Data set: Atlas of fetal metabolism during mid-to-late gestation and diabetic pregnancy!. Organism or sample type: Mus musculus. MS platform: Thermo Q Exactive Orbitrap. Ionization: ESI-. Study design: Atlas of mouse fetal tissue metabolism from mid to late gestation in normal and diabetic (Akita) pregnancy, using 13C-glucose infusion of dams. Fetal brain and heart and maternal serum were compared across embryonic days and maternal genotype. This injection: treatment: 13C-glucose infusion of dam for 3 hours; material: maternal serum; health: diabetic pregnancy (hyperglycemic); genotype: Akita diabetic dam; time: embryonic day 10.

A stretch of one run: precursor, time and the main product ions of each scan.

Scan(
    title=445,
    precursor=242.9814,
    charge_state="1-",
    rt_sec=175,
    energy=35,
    mass=[59.012,62.962,78.937,78.957,107.917,148.999,179.010,181.159,225.148,242.982],
    height=[202,1535,217,9906,136,586,1156,403,783,9999]
)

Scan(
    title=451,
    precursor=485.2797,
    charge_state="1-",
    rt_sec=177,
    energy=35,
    mass=[53.918,53.921,469.249,485.280],
    height=[108,489,59,9999]
)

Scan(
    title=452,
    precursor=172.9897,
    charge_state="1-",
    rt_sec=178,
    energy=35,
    mass=[79.956,93.011,93.033,93.058,94.036,154.946,155.945,172.990],
    height=[1451,126,9999,168,364,1317,106,6376]
)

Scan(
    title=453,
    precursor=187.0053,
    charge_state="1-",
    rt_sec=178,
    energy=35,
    mass=[79.956,80.964,107.048,108.044,108.051,125.095,126.098,143.069,144.044,187.005],
    height=[3100,745,9999,246,206,1113,576,213,165,6030]
)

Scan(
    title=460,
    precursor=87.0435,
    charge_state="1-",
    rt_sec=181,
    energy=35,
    mass=[63.940,78.964,87.043],
    height=[56,53,9999]
)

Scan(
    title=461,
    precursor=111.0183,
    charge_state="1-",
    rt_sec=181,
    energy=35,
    mass=[55.965,81.001,82.049,83.012,111.018],
    height=[103,109,111,146,9999]
)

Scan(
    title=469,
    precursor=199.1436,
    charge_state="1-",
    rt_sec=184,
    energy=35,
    mass=[58.992,68.994,97.999,119.048,128.995,146.986,155.069,181.133,182.136,199.144],
    height=[1322,1769,760,2475,7236,944,312,9999,387,277]
)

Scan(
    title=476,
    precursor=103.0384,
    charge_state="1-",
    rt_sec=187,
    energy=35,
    mass=[57.033,58.036,59.012,59.049,60.008,85.028,101.023,103.038],
    height=[5122,90,165,150,333,222,318,9999]
)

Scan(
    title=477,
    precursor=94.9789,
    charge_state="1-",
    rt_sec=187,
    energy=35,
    mass=[76.968,94.979],
    height=[9999,6274]
)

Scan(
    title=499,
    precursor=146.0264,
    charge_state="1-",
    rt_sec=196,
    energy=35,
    mass=[75.008,85.028,87.007,121.035],
    height=[5449,7216,9999,5419]
)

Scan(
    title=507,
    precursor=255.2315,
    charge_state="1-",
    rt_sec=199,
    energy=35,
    mass=[255.087,255.132,255.231,255.343],
    height=[177,93,9999,126]
)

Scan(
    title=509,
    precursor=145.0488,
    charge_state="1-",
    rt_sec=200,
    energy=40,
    mass=[59.012,68.994,87.007,114.952],
    height=[6435,3352,9999,3545]
)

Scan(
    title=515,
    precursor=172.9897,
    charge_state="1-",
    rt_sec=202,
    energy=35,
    mass=[76.968,79.956,93.033,93.056,94.036,111.080,154.946,154.995,155.945,172.990],
    height=[276,1510,9999,167,314,224,7646,197,584,6254]
)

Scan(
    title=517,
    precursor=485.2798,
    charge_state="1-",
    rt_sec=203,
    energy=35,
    mass=[53.918,53.921,485.280],
    height=[103,482,9999]
)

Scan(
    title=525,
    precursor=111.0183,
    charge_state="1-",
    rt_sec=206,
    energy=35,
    mass=[67.017,83.012,88.096,111.018],
    height=[204,156,106,9999]
)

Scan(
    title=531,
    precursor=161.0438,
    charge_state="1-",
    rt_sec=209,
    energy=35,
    mass=[96.965,117.870,119.048,120.044,129.082,135.964,136.005],
    height=[877,641,9999,870,647,566,2149]
)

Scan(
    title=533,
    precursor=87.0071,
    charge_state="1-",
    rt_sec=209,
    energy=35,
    mass=[59.012,87.007],
    height=[1196,9999]
)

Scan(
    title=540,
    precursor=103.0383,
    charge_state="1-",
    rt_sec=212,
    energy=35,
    mass=[57.033,60.008,85.028,101.023,103.038],
    height=[4851,98,294,220,9999]
)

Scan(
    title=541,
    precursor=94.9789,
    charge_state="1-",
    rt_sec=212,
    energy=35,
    mass=[76.968,94.979],
    height=[9999,5629]
)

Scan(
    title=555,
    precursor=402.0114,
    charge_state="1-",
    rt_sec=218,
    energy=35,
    mass=[53.078,62.926,66.027,79.956,80.964,89.023,132.044,156.176,208.964,212.001],
    height=[188,168,189,2081,2309,246,431,197,210,9999]
)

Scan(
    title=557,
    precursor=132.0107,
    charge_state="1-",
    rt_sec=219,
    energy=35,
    mass=[68.994,71.012,73.028,80.964,83.049,87.007,91.049,101.059,112.984,115.919],
    height=[1316,2398,1767,9999,1463,2715,2788,1521,1894,4841]
)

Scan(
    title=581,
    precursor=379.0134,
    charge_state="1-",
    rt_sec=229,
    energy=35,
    mass=[59.012,71.012,72.992,78.957,89.000,89.023,117.018,135.028,166.016,166.052],
    height=[2868,2029,321,209,230,9999,3960,541,266,260]
)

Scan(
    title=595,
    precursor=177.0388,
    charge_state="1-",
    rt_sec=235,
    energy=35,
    mass=[68.067,78.957,87.007,103.856,108.020,134.971,148.999,161.043,174.840],
    height=[639,2333,814,707,849,1072,9999,856,782]
)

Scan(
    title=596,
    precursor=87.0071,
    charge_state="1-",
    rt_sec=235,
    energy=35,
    mass=[57.158,59.012,81.269,87.007],
    height=[518,792,574,9999]
)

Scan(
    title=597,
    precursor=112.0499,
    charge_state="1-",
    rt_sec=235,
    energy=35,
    mass=[68.994,69.008,110.034,112.050],
    height=[501,63,57,9999]
)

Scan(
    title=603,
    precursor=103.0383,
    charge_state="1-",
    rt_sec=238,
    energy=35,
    mass=[59.012,103.038],
    height=[9999,2389]
)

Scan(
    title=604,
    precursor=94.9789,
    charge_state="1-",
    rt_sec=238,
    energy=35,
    mass=[76.948,76.968,94.979],
    height=[116,9999,5302]
)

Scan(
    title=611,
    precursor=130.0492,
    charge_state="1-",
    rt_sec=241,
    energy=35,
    mass=[60.035,68.994,88.039,102.988,104.884,115.919],
    height=[4836,4367,9999,4724,3877,7411]
)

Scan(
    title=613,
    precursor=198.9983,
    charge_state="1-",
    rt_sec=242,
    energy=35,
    mass=[58.992,68.994,78.957,96.959,124.006,124.999,128.995,146.986,152.994,171.005],
    height=[1960,2558,3310,505,491,6030,9999,1285,549,697]
)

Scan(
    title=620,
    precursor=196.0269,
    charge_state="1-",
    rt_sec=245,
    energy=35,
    mass=[79.952,79.955,80.963,80.973,88.039,106.979,124.006,152.001,157.955,196.027],
    height=[119,616,419,511,209,763,3986,2605,118,9999]
)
